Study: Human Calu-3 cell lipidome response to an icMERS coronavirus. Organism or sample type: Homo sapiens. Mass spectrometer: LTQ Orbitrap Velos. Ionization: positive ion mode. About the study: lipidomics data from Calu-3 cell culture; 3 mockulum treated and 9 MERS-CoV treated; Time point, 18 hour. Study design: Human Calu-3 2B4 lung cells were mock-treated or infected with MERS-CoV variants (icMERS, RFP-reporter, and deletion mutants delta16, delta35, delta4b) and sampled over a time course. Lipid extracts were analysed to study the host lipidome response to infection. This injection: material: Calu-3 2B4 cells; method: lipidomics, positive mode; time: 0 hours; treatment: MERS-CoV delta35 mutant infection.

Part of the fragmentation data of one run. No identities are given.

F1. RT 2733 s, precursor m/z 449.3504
141.0088 : 100; 309.1938 : 87; 142.0620 : 84; 290.1834 : 76; 291.1470 : 69; 308.2201 : 65; 85.0463 : 51; 99.0763 : 31; 431.3799 : 29; 289.2025 : 26; 86.0280 : 23; 143.0652 : 20; 100.1245 : 19; 307.1447 : 19; 148.9206 : 11; 83.0769 : 6; 150.0153 : 6; 391.4044 : 5; 168.0646 : 4; 151.0649 : 4; 389.3033 : 4; 167.0687 : 4; 87.0799 : 3; 413.4013 : 3; 432.4413 : 3; 288.3527 : 2; 430.4208 : 2; 383.4128 : 2

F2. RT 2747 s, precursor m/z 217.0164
157.0764 : 100; 199.0778 : 70; 173.0794 : 54; 155.0518 : 40; 175.0440 : 17; 175.9180 : 10; 111.0560 : 9; 115.0439 : 8; 133.0501 : 7; 129.0354 : 6; 161.0823 : 6; 189.0327 : 5; 200.1329 : 3; 123.1052 : 3; 147.0363 : 3; 158.1017 : 2

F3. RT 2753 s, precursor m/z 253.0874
194.9360 : 100; 235.1259 : 99; 210.9896 : 76; 59.0188 : 54; 193.0562 : 48; 196.1941 : 16; 207.2245 : 15; 217.1611 : 13; 169.0779 : 13; 179.1165 : 8; 236.1714 : 6; 138.0375 : 6; 225.2711 : 5; 189.0715 : 5; 97.1341 : 5; 209.1378 : 5; 197.2180 : 4; 177.0489 : 4; 165.1045 : 4; 139.0311 : 4; 143.0527 : 4; 150.9699 : 3; 110.9760 : 3; 136.0273 : 3; 210.0264 : 3; 121.0292 : 3; 157.0793 : 3; 155.0427 : 2

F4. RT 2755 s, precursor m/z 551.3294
469.3332 : 100; 495.3249 : 10; 533.4722 : 8; 491.3786 : 3; 534.5196 : 3; 532.6196 : 2

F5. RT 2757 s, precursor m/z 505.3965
487.5271 : 100; 445.4861 : 36; 496.8327 : 34; 459.5451 : 28; 488.3492 : 20; 431.3970 : 13; 336.3519 : 10; 460.4094 : 10; 335.3371 : 8; 449.6895 : 8; 277.2112 : 7; 473.1633 : 7; 470.4870 : 7; 421.4518 : 7; 442.8748 : 7; 463.2110 : 6; 117.0102 : 6; 346.3158 : 6; 407.2303 : 6; 311.2758 : 5; 353.2778 : 5; 252.1748 : 5; 233.0953 : 5; 289.1721 : 5; 291.2661 : 5; 364.4444 : 4; 329.3036 : 4; 477.5457 : 4

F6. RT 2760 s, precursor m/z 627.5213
340.3197 : 100; 341.3093 : 83; 339.3181 : 54; 609.6686 : 15; 567.2831 : 8; 610.4220 : 7; 314.3903 : 7; 469.3776 : 7; 569.4881 : 7; 584.8620 : 6; 315.1845 : 6; 541.0421 : 5; 608.9492 : 5; 271.1795 : 5; 313.3817 : 4; 270.3136 : 4; 145.0958 : 4; 132.0404 : 3; 215.1705 : 3; 571.5281 : 3; 568.6400 : 3; 159.1277 : 3; 203.2239 : 3; 158.1173 : 3; 353.1048 : 3; 204.2327 : 3; 343.3268 : 3; 450.9853 : 3

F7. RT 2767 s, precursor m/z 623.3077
606.3037 : 100; 267.1811 : 72; 321.9782 : 51; 605.6351 : 30; 604.7053 : 12; 567.3802 : 7; 371.1365 : 5; 249.2811 : 5; 563.4690 : 3; 313.3109 : 3; 565.4832 : 3; 603.8765 : 3

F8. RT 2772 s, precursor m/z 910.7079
650.5410 : 100; 648.5621 : 43; 649.6037 : 31; 282.9922 : 21; 651.6431 : 18; 791.5876 : 15; 285.0180 : 14; 892.3421 : 13; 851.5294 : 12; 628.6300 : 11; 627.6487 : 9; 823.5825 : 9; 874.4546 : 8; 723.8532 : 8; 810.7692 : 7; 626.4723 : 7; 893.1245 : 7; 668.5800 : 6; 284.0620 : 6; 875.7223 : 6; 824.7097 : 6; 857.4734 : 6; 850.5528 : 6; 643.5989 : 6; 769.5270 : 6; 807.5429 : 5; 864.3203 : 5; 868.3928 : 5

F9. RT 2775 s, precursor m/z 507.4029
489.4615 : 100; 507.4064 : 71; 447.3872 : 19; 449.7521 : 15; 490.3739 : 13; 471.3997 : 12; 431.3795 : 10; 488.6815 : 9; 448.4838 : 8; 461.4217 : 7; 433.4194 : 6; 463.5488 : 6; 422.4153 : 6; 451.4055 : 5; 253.0824 : 5; 379.1230 : 4; 477.2345 : 4; 499.1728 : 4; 243.0340 : 4; 475.5399 : 4; 419.7355 : 4; 197.2264 : 3; 445.5014 : 3; 469.4661 : 3; 377.2912 : 3; 465.5161 : 3; 224.9798 : 3; 165.1515 : 3

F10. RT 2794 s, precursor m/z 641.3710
517.4664 : 100; 624.6611 : 52; 623.5115 : 37; 469.4376 : 14; 195.0751 : 11; 495.5758 : 10; 581.5783 : 9; 583.5802 : 7; 611.6835 : 7; 582.8357 : 6; 501.1022 : 6; 341.3477 : 6; 595.6624 : 5; 567.6493 : 5; 553.5272 : 5; 551.9246 : 4; 579.0228 : 4; 471.4574 : 4; 509.1660 : 4; 524.5441 : 4; 255.1693 : 3; 301.2352 : 3; 505.4630 : 3; 511.2758 : 3; 579.8847 : 3; 620.7258 : 3; 361.3571 : 3; 563.5286 : 3

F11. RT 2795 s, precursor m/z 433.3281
275.0684 : 100; 289.0800 : 93; 141.0633 : 81; 148.9429 : 69; 127.0389 : 68; 415.3842 : 44; 307.1854 : 31; 293.1162 : 27; 99.0810 : 20; 416.3067 : 16; 320.9937 : 13; 323.0357 : 8; 397.4130 : 7; 313.3620 : 7; 383.4537 : 5; 414.4449 : 4; 319.3012 : 3; 140.1569 : 3; 389.4723 : 3; 211.0269 : 3; 167.0425 : 3; 123.0558 : 3; 265.2898 : 3; 245.2506 : 3; 137.1246 : 3; 273.1410 : 2; 239.1348 : 2; 351.2756 : 2

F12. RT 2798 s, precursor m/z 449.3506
291.1068 : 100; 290.1411 : 94; 141.0365 : 87; 142.0283 : 70; 289.1414 : 48; 85.0478 : 37; 99.0183 : 31; 431.4463 : 25; 449.3505 : 24; 309.1836 : 23; 308.1787 : 21; 143.0464 : 16; 86.0439 : 16; 100.0082 : 14; 430.4862 : 5; 149.9770 : 5; 307.1800 : 5; 413.4546 : 4; 148.9920 : 4; 389.2600 : 4; 391.4341 : 3; 383.4077 : 3; 287.3153 : 3; 101.0852 : 3; 432.4591 : 3; 151.0015 : 3; 87.0730 : 2

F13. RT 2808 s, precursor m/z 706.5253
184.0014 : 100; 185.0027 : 28; 186.0212 : 10; 470.4737 : 6; 688.6412 : 4; 259.0818 : 3; 469.3734 : 2

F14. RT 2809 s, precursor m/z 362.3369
344.3318 : 100; 345.3334 : 60; 306.9952 : 42; 221.0838 : 26; 281.0384 : 22; 304.2183 : 19; 353.8177 : 18; 326.3096 : 18; 288.3053 : 16; 303.2660 : 15; 264.3050 : 15; 265.2494 : 13; 249.2838 : 11; 253.1794 : 11; 275.1788 : 10; 313.3313 : 10; 346.2137 : 10; 271.0470 : 10; 134.0195 : 10; 222.0128 : 9; 95.1255 : 9; 247.0278 : 9; 223.1519 : 9; 341.8614 : 9; 302.2290 : 9; 123.0651 : 9; 250.0545 : 9; 204.0453 : 8

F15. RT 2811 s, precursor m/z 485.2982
467.4420 : 100; 468.4936 : 22; 466.5376 : 12; 411.3783 : 11; 443.3289 : 11; 429.4580 : 7; 427.3788 : 6; 353.2416 : 6; 426.4344 : 5; 401.2694 : 5; 423.3356 : 5; 441.3752 : 5; 375.3798 : 4; 253.1934 : 4; 420.6800 : 4; 242.2679 : 4; 439.5229 : 4; 195.1959 : 3; 257.1346 : 3; 397.4523 : 3; 313.3462 : 3; 355.4312 : 3; 476.5478 : 3; 409.4388 : 3; 293.2717 : 3; 311.2475 : 3; 307.1911 : 3; 365.9207 : 3

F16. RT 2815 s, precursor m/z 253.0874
235.1118 : 100; 194.9723 : 82; 210.9724 : 63; 59.0258 : 50; 193.0035 : 37; 196.1329 : 16; 236.1734 : 11; 168.9953 : 8; 151.0711 : 7; 217.1565 : 7; 207.1789 : 6; 210.1080 : 5; 137.1074 : 5; 225.0897 : 4; 95.0466 : 4; 123.0325 : 4; 167.0669 : 3; 125.0984 : 3; 109.1001 : 3; 174.9074 : 3; 139.1827 : 3; 197.0953 : 3; 177.0772 : 3; 179.1091 : 3; 189.1995 : 3; 218.1025 : 3; 209.0889 : 2; 138.0723 : 2

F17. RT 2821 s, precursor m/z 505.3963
488.4917 : 100; 445.4100 : 62; 447.4284 : 61; 377.3806 : 60; 496.7177 : 60; 431.4885 : 59; 299.2195 : 45; 443.4053 : 39; 175.0790 : 29; 305.0986 : 27; 365.1528 : 26; 497.4984 : 25; 401.4385 : 24; 183.0284 : 24; 369.4482 : 23; 247.2761 : 22; 433.4061 : 22; 459.5296 : 20; 363.3551 : 20; 191.0966 : 18; 237.0971 : 18; 429.5218 : 18; 238.2964 : 17; 470.6833 : 17; 205.1877 : 12; 423.6831 : 12; 259.1884 : 12; 391.2880 : 11

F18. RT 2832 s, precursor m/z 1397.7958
1250.8049 : 100; 1251.7987 : 66; 885.6610 : 28; 696.2788 : 26; 697.2884 : 23; 1252.8121 : 20

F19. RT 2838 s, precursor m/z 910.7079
650.7565 : 100; 893.6324 : 90; 726.6832 : 86; 283.1790 : 83; 651.6403 : 61; 892.8736 : 60; 794.6572 : 50; 665.3924 : 50; 851.7589 : 47; 711.5442 : 45; 650.0604 : 39; 310.3255 : 35; 823.5148 : 35; 626.4241 : 30; 787.4432 : 29; 894.2551 : 29; 448.9548 : 29; 463.4632 : 28; 826.7546 : 28; 669.5613 : 28; 464.2772 : 28; 793.8073 : 27; 727.7175 : 25; 852.5892 : 24; 353.3882 : 23; 867.8550 : 23; 597.6818 : 22; 824.8446 : 21

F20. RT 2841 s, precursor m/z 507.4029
489.4189 : 100; 490.5142 : 18; 447.3897 : 14; 449.7435 : 14; 465.4316 : 9; 471.4844 : 8; 461.5235 : 6; 253.0746 : 5; 433.3195 : 5; 422.3625 : 4; 393.3814 : 4; 321.2884 : 4; 408.0535 : 4; 462.5510 : 4; 307.2992 : 3; 409.2509 : 3; 477.3851 : 3; 498.5970 : 3; 377.4066 : 3; 375.3503 : 3; 431.3626 : 3; 224.9785 : 2; 395.1644 : 2; 333.2510 : 2; 457.2281 : 2; 478.8253 : 2; 403.3954 : 2; 451.3690 : 2

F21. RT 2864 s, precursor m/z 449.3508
291.1596 : 100; 290.1953 : 85; 141.0809 : 77; 142.0826 : 58; 85.0642 : 32; 289.2158 : 32; 309.2321 : 22; 99.0555 : 22; 431.4473 : 20; 308.2086 : 19; 143.0908 : 16; 86.0553 : 12; 100.0452 : 11; 149.0423 : 11; 150.0248 : 7; 307.3162 : 5; 151.0104 : 5; 389.4584 : 4; 391.4355 : 3; 430.4610 : 3; 337.3746 : 2

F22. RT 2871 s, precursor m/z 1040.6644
1022.7433 : 100; 536.6785 : 27; 860.7070 : 20; 878.6313 : 14; 955.5951 : 11; 900.7512 : 5; 981.8008 : 5; 929.7670 : 5; 554.5938 : 4; 990.9401 : 4; 930.7137 : 4; 980.4520 : 4; 966.5468 : 4; 853.8683 : 3; 977.7512 : 2; 877.5768 : 2; 844.7470 : 2; 518.7687 : 2; 723.8088 : 2; 940.7789 : 2; 938.7968 : 2; 958.8387 : 2; 347.2428 : 2; 960.2900 : 2; 769.7082 : 2; 779.7609 : 2; 1004.5883 : 2

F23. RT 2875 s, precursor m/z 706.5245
183.9691 : 100; 184.9627 : 23; 185.9325 : 13; 688.5876 : 6; 470.4302 : 5; 259.0848 : 3

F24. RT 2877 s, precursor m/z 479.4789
461.4567 : 100; 151.1564 : 43; 109.1032 : 37; 123.1364 : 36; 462.4430 : 35; 193.1522 : 31; 125.0502 : 25; 165.1070 : 22; 137.0528 : 21; 110.9830 : 17; 179.1886 : 16; 419.2639 : 14; 435.5163 : 14; 207.2600 : 13; 153.1662 : 11; 139.0881 : 10; 421.4011 : 8; 249.3001 : 8; 221.1865 : 7; 423.4846 : 6; 233.2364 : 6; 177.1983 : 5; 451.4477 : 5; 127.1189 : 5; 335.3745 : 5; 323.2384 : 5; 275.3259 : 4; 420.2013 : 4

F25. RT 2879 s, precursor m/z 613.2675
596.3361 : 100; 239.1869 : 59; 340.0428 : 34; 327.3311 : 33; 595.6141 : 25; 594.4599 : 4

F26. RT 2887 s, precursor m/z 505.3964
487.4388 : 100; 460.2964 : 32; 407.4159 : 20; 488.4593 : 16; 447.5068 : 11; 496.5218 : 10; 355.8009 : 10; 409.3693 : 10; 385.4666 : 9; 470.3529 : 9; 486.5439 : 9; 469.6774 : 9; 427.2806 : 9; 439.0588 : 8; 309.2573 : 8; 299.2119 : 8; 461.2654 : 8; 452.7737 : 6; 417.4128 : 6; 449.6658 : 6; 463.4370 : 6; 441.2578 : 6; 445.3433 : 6; 418.1587 : 6; 267.0748 : 5; 370.7618 : 5; 310.3672 : 5; 419.4311 : 5

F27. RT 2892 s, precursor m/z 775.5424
184.0727 : 100; 185.0768 : 13; 339.2887 : 12; 775.5337 : 2; 576.4964 : 2; 124.9996 : 2

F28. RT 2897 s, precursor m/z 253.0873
195.0207 : 100; 235.2004 : 81; 211.0504 : 63; 193.0316 : 47; 217.1998 : 16; 236.2150 : 16; 196.1264 : 12; 169.0488 : 7; 207.2620 : 5; 174.9297 : 5; 177.0668 : 5; 150.9866 : 5; 165.1359 : 4; 194.1319 : 4; 197.1509 : 4; 125.0762 : 4; 189.2031 : 4; 211.7618 : 3; 149.1429 : 3; 113.0876 : 3; 179.2226 : 2; 139.1156 : 2; 181.2237 : 2; 225.2018 : 2; 123.9378 : 2; 161.0681 : 2

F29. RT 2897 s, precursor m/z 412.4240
301.1400 : 100; 189.0157 : 27; 300.3250 : 25; 218.0195 : 12; 394.4025 : 11; 171.0034 : 10; 273.7879 : 6; 109.1010 : 6; 103.9549 : 6; 178.9950 : 5; 130.0823 : 5

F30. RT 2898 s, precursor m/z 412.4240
394.4204 : 100; 395.3535 : 85; 301.1028 : 74; 300.2958 : 37; 352.2405 : 33; 218.1099 : 24; 216.9396 : 13; 354.1905 : 13; 353.2947 : 13; 339.2925 : 11; 227.0076 : 11; 377.3426 : 10; 338.2482 : 9; 342.4238 : 9; 241.2714 : 8; 355.2076 : 8; 376.3734 : 8; 256.1519 : 7; 384.3621 : 7; 370.2081 : 7; 292.2398 : 7; 367.3399 : 6; 138.9621 : 6; 325.2525 : 6; 396.4539 : 6; 403.4481 : 5; 123.8834 : 5; 369.3435 : 5
